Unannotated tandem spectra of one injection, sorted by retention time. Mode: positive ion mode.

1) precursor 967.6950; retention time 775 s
vs, above 50% of base peak: 967.686
m, 5-20%: 533.547; 539.311; 667.439; 823.610; 883.389; 950.458
w, below 5%: 150.982; 305.224; 488.240; 554.374; 555.341; 565.368; 567.268; 575.345; 592.469; 655.574; 659.236; 736.011; 737.497

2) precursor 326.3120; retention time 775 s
vs, above 50% of base peak: 199.140; 285.103
s, 20-50%: 102.087; 120.002; 147.082; 161.103; 169.084; 180.151; 181.039; 186.226; 209.138; 256.108; 285.297
m, 5-20%: 97.108; 111.116; 125.993; 198.124; 203.858; 204.860; 211.116; 239.080; 242.247

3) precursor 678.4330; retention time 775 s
vs, above 50% of base peak: 678.434
m, 5-20%: 108.060; 115.075; 117.094; 134.080; 204.157; 311.951; 319.040; 354.335; 428.311; 497.203; 522.546; 538.828; 557.947; 619.375; 633.488; 637.354; 666.953

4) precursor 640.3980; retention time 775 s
vs, above 50% of base peak: 640.395
s, 20-50%: 411.134; 447.118; 463.152; 580.423; 586.851
m, 5-20%: 117.090; 167.186; 177.107; 225.181; 260.145; 293.200; 337.072; 395.380; 400.096; 441.189; 468.340; 497.148; 554.886; 593.321; 599.405; 600.375

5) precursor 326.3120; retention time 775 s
vs, above 50% of base peak: 74.057; 95.087; 102.092; 115.962; 116.055; 116.994; 121.103; 130.121; 186.174; 226.166; 241.013; 285.106; 286.052; 286.114
s, 20-50%: 79.056; 97.101; 102.084; 121.016; 159.001; 168.145; 193.088; 256.264

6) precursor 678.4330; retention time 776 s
vs, above 50% of base peak: 678.431
m, 5-20%: 233.175; 371.170; 564.129; 594.424; 603.452; 618.449; 632.523
w, below 5%: 108.079; 115.076; 205.194; 389.253; 391.225; 395.100; 450.255; 524.068; 542.288; 597.034; 615.115; 643.465; 659.768; 660.079

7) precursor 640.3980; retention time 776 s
vs, above 50% of base peak: 175.145; 255.247; 367.359; 599.436; 640.393
s, 20-50%: 74.101; 117.090; 140.102; 213.113; 227.241; 282.214; 429.295; 433.483; 446.981; 455.141; 563.323; 578.344; 601.240; 603.447; 606.531; 611.827

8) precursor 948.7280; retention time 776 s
vs, above 50% of base peak: 948.725
m, 5-20%: 89.058; 113.134; 117.098; 133.090; 228.937; 309.188; 385.368; 679.403; 679.438; 816.150; 872.841; 931.680; 931.706; 932.707
w, below 5%: 217.043; 265.161; 540.885; 557.362; 694.547; 745.533; 931.564

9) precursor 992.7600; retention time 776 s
vs, above 50% of base peak: 992.746
m, 5-20%: 353.215; 723.428; 975.696; 975.752; 976.710
w, below 5%: 89.066; 133.084; 203.035; 220.119; 265.161; 341.337; 357.205; 389.273; 397.253; 399.255; 688.809; 850.503; 863.681; 935.064; 951.620; 976.652

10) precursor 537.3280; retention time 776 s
vs, above 50% of base peak: 282.047; 414.819; 496.313
s, 20-50%: 69.061; 220.018; 272.879; 283.289; 303.302; 342.236; 361.140; 364.205; 378.789; 383.175; 414.804; 416.032; 419.369; 435.123; 439.807; 491.376; 496.294; 497.271; 503.294

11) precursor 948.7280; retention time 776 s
vs, above 50% of base peak: 948.726
m, 5-20%: 133.088
w, below 5%: 57.063; 131.076; 161.119; 175.093; 177.113; 225.993; 355.230; 399.248; 485.287; 500.346; 606.655; 606.946; 622.317; 699.433; 818.515; 867.478; 885.041; 930.686; 931.702; 932.695

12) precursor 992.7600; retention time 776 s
vs, above 50% of base peak: 992.748
m, 5-20%: 975.760
w, below 5%: 111.113; 133.091; 161.116; 219.125; 222.144; 370.225; 385.369; 484.244; 617.384; 628.461; 754.507; 976.698; 976.735; 985.119

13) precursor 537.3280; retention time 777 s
vs, above 50% of base peak: 223.070; 537.330
s, 20-50%: 207.897; 261.111; 281.042; 281.130; 317.061; 326.975; 431.297
m, 5-20%: 102.092; 203.179; 268.117; 277.054; 281.238; 282.281; 299.303; 309.206; 413.272; 423.199; 435.268; 490.129; 497.293

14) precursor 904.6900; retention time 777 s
vs, above 50% of base peak: 904.697
s, 20-50%: 887.668
m, 5-20%: 117.092; 133.090; 221.150; 843.386; 887.303; 888.678
w, below 5%: 89.064; 133.098; 429.207; 433.170; 462.963; 488.865; 491.320; 518.461; 522.016; 535.471; 568.095; 675.497; 782.631; 787.439

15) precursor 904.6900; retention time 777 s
vs, above 50% of base peak: 904.697
m, 5-20%: 335.288; 887.648
w, below 5%: 90.067; 117.088; 118.092; 133.095; 289.184; 309.182; 342.349; 485.272; 507.738; 558.060; 626.231; 635.409; 668.536; 738.802; 866.272; 887.681; 888.687; 889.585; 889.664

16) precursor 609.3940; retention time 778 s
vs, above 50% of base peak: 609.389
s, 20-50%: 209.061; 283.268; 334.219; 377.162; 381.236; 447.269; 503.503; 568.985; 571.040; 586.130
m, 5-20%: 362.264; 423.211; 491.342; 551.332

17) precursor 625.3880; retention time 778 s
vs, above 50% of base peak: 167.042; 209.193; 325.222; 427.253; 541.186; 570.353; 584.545; 589.345; 602.770
s, 20-50%: 156.117; 337.255; 392.105; 403.070; 423.218; 432.302; 472.098; 493.198; 540.336; 542.186; 542.418; 568.419; 572.082

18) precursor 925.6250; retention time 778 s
vs, above 50% of base peak: 217.144; 467.364; 579.540; 599.375; 605.326; 782.527; 817.024; 824.952; 830.623; 856.579; 858.567; 861.582; 867.218; 891.570; 896.095; 908.897; 909.307; 923.542
s, 20-50%: 670.621; 683.330; 794.530; 841.539

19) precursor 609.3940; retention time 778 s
vs, above 50% of base peak: 273.146; 280.960; 289.189; 466.335; 511.364; 598.635
s, 20-50%: 173.051; 223.148; 225.184; 271.160; 279.164; 326.307; 349.178; 357.139; 390.247; 392.261; 519.367; 524.926; 534.217; 537.323; 570.858; 573.278

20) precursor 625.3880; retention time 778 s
vs, above 50% of base peak: 625.394
m, 5-20%: 383.019; 535.067
w, below 5%: 159.008; 248.137; 367.213; 371.145; 381.362; 393.104; 416.145; 439.948; 504.053; 506.352; 508.388; 540.143

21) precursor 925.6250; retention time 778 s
vs, above 50% of base peak: 925.622
m, 5-20%: 283.175; 635.417; 863.323; 873.546; 885.593
w, below 5%: 298.155; 334.242; 365.179; 424.356; 596.097; 726.044; 739.443; 759.482; 795.514; 838.468

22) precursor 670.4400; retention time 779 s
vs, above 50% of base peak: 133.078; 165.164; 461.255; 471.244; 475.976; 655.633
s, 20-50%: 435.181; 596.863

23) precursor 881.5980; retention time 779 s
vs, above 50% of base peak: 881.596
m, 5-20%: 267.181; 444.298; 529.067; 613.416; 848.062
w, below 5%: 89.056; 227.210; 273.174; 437.127; 444.309; 561.028; 569.118; 593.324; 695.866; 712.410; 794.003; 851.186; 852.469

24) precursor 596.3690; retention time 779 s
vs, above 50% of base peak: 167.068; 211.172; 219.169; 267.151; 286.059; 314.220; 353.045; 437.358; 514.162; 516.357
s, 20-50%: 59.050; 99.041; 198.862; 231.147; 296.219; 299.302; 339.217; 369.198; 397.281; 418.492; 479.326; 592.398

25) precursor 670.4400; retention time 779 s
vs, above 50% of base peak: 215.168; 279.101; 321.118; 394.975; 397.795; 493.590; 513.729; 593.322; 657.847

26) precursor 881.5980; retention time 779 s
vs, above 50% of base peak: 881.603
m, 5-20%: 178.127; 217.079; 308.888; 601.599; 720.114; 801.151; 860.570
w, below 5%: 403.039; 412.782; 422.099; 437.205; 446.245; 525.188; 535.098; 577.333; 652.933; 791.049; 798.542; 812.534; 835.523; 853.015

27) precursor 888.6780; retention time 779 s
vs, above 50% of base peak: 888.678
s, 20-50%: 177.111; 281.053; 570.108
m, 5-20%: 115.068; 378.014; 444.265; 631.424; 713.941; 777.420; 821.040; 821.592; 843.617; 843.641; 870.643; 872.732

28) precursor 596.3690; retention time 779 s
vs, above 50% of base peak: 596.374
s, 20-50%: 416.183
m, 5-20%: 90.978; 123.041; 133.095; 133.106; 177.113; 253.044; 259.098; 278.990; 283.046; 349.197; 385.689; 421.302; 513.010; 514.957; 514.986; 537.817; 551.521; 560.436; 563.373

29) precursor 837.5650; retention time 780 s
vs, above 50% of base peak: 837.569
w, below 5%: 153.089; 189.019; 358.070; 371.101; 378.915; 408.355; 432.106; 433.096; 435.332; 523.143; 563.461; 572.639; 596.098; 596.482; 596.873; 655.436; 678.958; 686.542; 751.497; 754.157; 795.028

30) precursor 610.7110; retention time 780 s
vs, above 50% of base peak: 85.110; 279.079; 361.232; 390.387; 424.225
s, 20-50%: 100.085; 171.094; 177.031; 191.068; 221.082; 249.154; 259.167; 280.220; 283.202; 313.278; 337.035; 453.227; 485.368; 552.438; 553.664; 564.598; 570.502

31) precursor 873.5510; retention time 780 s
vs, above 50% of base peak: 873.550
m, 5-20%: 679.388
w, below 5%: 174.162; 203.054; 227.199; 256.246; 324.278; 355.067; 386.340; 401.305; 464.063; 465.096; 470.722; 503.957; 591.406; 628.996; 656.451; 681.696; 682.908; 758.535; 785.379; 810.558

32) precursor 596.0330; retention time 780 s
vs, above 50% of base peak: 115.061; 220.997; 227.027; 264.728; 283.055; 284.051; 307.226; 311.289; 315.983; 352.278; 363.337; 393.220; 545.794; 555.357; 561.441; 570.321; 582.025

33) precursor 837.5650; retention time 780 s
vs, above 50% of base peak: 837.577
m, 5-20%: 133.088; 227.157; 227.205; 255.241; 295.150; 343.029; 356.067; 358.083; 360.074; 505.389
w, below 5%: 223.883; 293.023; 519.878; 564.271; 622.350; 683.986; 690.494; 733.553; 752.366; 779.482; 795.535

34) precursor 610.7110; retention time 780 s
vs, above 50% of base peak: 217.087; 225.080; 227.213; 233.080; 233.169; 266.008; 271.100; 273.043; 273.076; 283.253; 304.993; 325.183; 338.212; 356.915; 605.027
s, 20-50%: 323.198; 512.151

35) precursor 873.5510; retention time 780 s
vs, above 50% of base peak: 873.542
m, 5-20%: 866.065
w, below 5%: 131.070; 158.121; 467.842; 486.312; 517.044; 532.225; 548.799; 551.111; 572.494; 580.832; 602.058; 628.371; 663.386; 689.508; 798.429; 829.521; 834.121; 855.540

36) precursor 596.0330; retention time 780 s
vs, above 50% of base peak: 126.978; 155.063; 177.117; 181.791; 189.120; 267.189; 269.238; 297.145; 299.113; 326.087; 337.151; 369.023; 397.287; 472.776; 479.385; 533.363; 537.335; 542.464; 554.983; 560.392; 585.161
s, 20-50%: 121.102

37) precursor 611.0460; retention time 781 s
vs, above 50% of base peak: 227.214; 228.217; 269.004; 355.078; 358.312; 569.387; 593.265; 594.100
s, 20-50%: 357.073; 401.286; 454.974; 552.407; 606.269

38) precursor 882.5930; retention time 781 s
vs, above 50% of base peak: 882.592
w, below 5%: 201.106; 227.211; 319.222; 439.270; 526.054; 527.175; 527.958; 599.418; 734.667; 752.888; 809.050; 852.566; 874.479

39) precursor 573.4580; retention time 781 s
vs, above 50% of base peak: 149.136; 159.118; 175.152; 206.153; 251.156; 350.093; 363.170; 387.989; 394.106; 399.010; 457.225; 468.310; 477.289; 515.362; 519.821; 527.440; 553.351; 556.455

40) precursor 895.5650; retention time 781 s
vs, above 50% of base peak: 895.555
m, 5-20%: 133.084; 153.109; 244.174; 245.074; 254.261; 428.319; 624.409; 669.543; 719.403; 735.962; 811.343; 841.032; 866.543

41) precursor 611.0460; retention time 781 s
vs, above 50% of base peak: 354.281; 611.040
s, 20-50%: 175.136; 243.099; 438.269; 510.308; 512.993; 595.344
m, 5-20%: 99.041; 182.150; 233.177; 299.067; 330.180; 357.078; 382.989; 421.282; 457.261; 466.303; 497.127; 499.852; 528.971

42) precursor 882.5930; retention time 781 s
vs, above 50% of base peak: 882.588
w, below 5%: 159.130; 371.100; 387.165; 474.146; 547.690; 604.462; 670.579; 696.238; 753.513; 768.386; 793.860; 797.526; 811.269; 837.416; 849.268; 865.086

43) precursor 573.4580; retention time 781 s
vs, above 50% of base peak: 89.059; 213.095; 257.230; 289.091; 505.572; 514.369
s, 20-50%: 59.971; 171.048; 211.095; 361.314; 428.124; 458.164; 532.284; 533.327

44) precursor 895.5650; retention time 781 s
vs, above 50% of base peak: 895.566
m, 5-20%: 367.144; 488.383; 769.313
w, below 5%: 485.918; 574.459; 602.504; 644.346; 811.873; 832.937; 834.743; 850.190; 857.388; 868.483

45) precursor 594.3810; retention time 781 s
vs, above 50% of base peak: 115.082; 122.060; 447.776; 449.277; 463.133; 468.822; 495.334; 513.386; 532.421; 554.363; 557.441; 578.423; 579.330; 594.385
s, 20-50%: 163.036; 241.005; 247.241; 269.238; 271.114; 344.014; 409.230; 563.380

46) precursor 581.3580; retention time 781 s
vs, above 50% of base peak: 135.087; 349.169
s, 20-50%: 65.037; 123.119; 277.174; 300.188; 313.073; 354.938; 398.856; 419.379; 436.024; 440.224; 498.976; 523.444; 540.089; 553.309; 554.329; 555.394; 563.159; 570.453; 570.497; 578.918

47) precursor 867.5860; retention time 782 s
vs, above 50% of base peak: 117.095; 307.099; 789.606; 827.756
s, 20-50%: 227.204; 447.287; 693.449; 769.660; 787.643; 825.534; 838.583

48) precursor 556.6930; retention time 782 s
vs, above 50% of base peak: 556.694
s, 20-50%: 133.090
m, 5-20%: 89.056; 96.075; 169.109; 192.145; 224.062; 285.143; 383.302; 405.097; 435.418; 493.294; 515.266; 516.376; 528.987; 537.681

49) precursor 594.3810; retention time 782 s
vs, above 50% of base peak: 165.172; 371.174; 379.184; 402.039; 406.273; 419.255; 511.373; 545.379; 575.105; 583.387
s, 20-50%: 103.040; 143.083; 206.881; 277.131; 393.057; 417.302; 418.234; 509.370; 511.254; 577.461; 594.376

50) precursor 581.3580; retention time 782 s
vs, above 50% of base peak: 581.360
s, 20-50%: 201.119; 207.031; 264.202; 285.120; 315.218; 327.322; 369.240; 376.279; 511.340; 541.300; 546.469; 553.307; 554.346; 563.353; 563.488
m, 5-20%: 143.106

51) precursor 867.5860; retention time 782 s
vs, above 50% of base peak: 611.357; 676.038; 722.068; 844.550
s, 20-50%: 227.198; 606.289; 638.410; 745.954; 777.562; 783.064; 804.433; 805.715; 860.083

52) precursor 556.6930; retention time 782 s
vs, above 50% of base peak: 556.697
m, 5-20%: 89.061; 95.089; 133.090; 147.089; 201.019; 232.095; 279.238; 327.191; 357.171; 389.198; 395.187; 407.241; 429.292; 471.316; 516.446; 528.340; 531.724; 539.393; 539.464

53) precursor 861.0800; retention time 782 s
vs, above 50% of base peak: 861.075
m, 5-20%: 623.571
w, below 5%: 115.077; 227.205; 312.667; 343.277; 362.812; 612.387; 619.271; 745.437; 774.166; 787.574; 788.567; 793.934; 798.356; 804.065; 819.465; 820.482; 833.681

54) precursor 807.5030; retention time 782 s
vs, above 50% of base peak: 807.513
m, 5-20%: 246.084
w, below 5%: 156.097; 319.250; 492.915; 501.873; 502.917; 539.863; 555.744; 580.110; 591.933; 598.336; 601.515; 612.915; 630.869; 671.518; 683.439; 777.414; 779.535; 780.113

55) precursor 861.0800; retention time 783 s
vs, above 50% of base peak: 861.081
m, 5-20%: 606.005
w, below 5%: 175.957; 217.145; 274.122; 345.240; 418.842; 439.243; 463.824; 467.035; 492.211; 677.448; 750.029; 753.517; 778.982; 789.003; 802.619; 831.193; 841.266; 843.397

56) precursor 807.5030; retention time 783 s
vs, above 50% of base peak: 807.503
w, below 5%: 351.251; 460.007; 465.139; 498.164; 556.332; 562.047; 581.690; 649.728; 663.298; 675.693; 687.503; 706.026; 739.527; 799.084

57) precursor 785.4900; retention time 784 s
vs, above 50% of base peak: 785.492
m, 5-20%: 113.094; 189.117; 466.205; 489.302; 633.945; 649.780
w, below 5%: 87.079; 104.112; 157.120; 200.138; 249.168; 265.161; 367.128; 451.792; 486.327; 512.444; 575.310; 655.585; 661.032; 711.508; 729.112

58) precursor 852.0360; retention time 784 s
vs, above 50% of base peak: 255.231; 343.006; 399.079; 414.119; 429.089; 584.384; 674.372; 691.090; 748.845; 760.557; 789.482; 824.081; 824.550; 850.525
s, 20-50%: 257.177

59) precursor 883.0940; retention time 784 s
vs, above 50% of base peak: 883.082
m, 5-20%: 223.883; 277.160; 283.269; 742.257; 759.031; 762.836; 771.218; 799.513; 880.693
w, below 5%: 273.186; 520.332; 666.407; 748.049; 844.522

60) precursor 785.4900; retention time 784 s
vs, above 50% of base peak: 785.493
m, 5-20%: 184.079; 652.475; 777.174
w, below 5%: 64.978; 133.087; 137.050; 193.086; 268.192; 470.094; 490.185; 577.588; 627.453; 646.629; 659.906; 701.371; 724.476; 742.949; 743.920; 744.007; 763.204; 767.254

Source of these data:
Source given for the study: cover crops
Preparation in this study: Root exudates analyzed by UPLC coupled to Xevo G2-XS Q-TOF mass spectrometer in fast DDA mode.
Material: root exudate
Project: CoverCrop RootExudates LCMS/MS DDA
Accession: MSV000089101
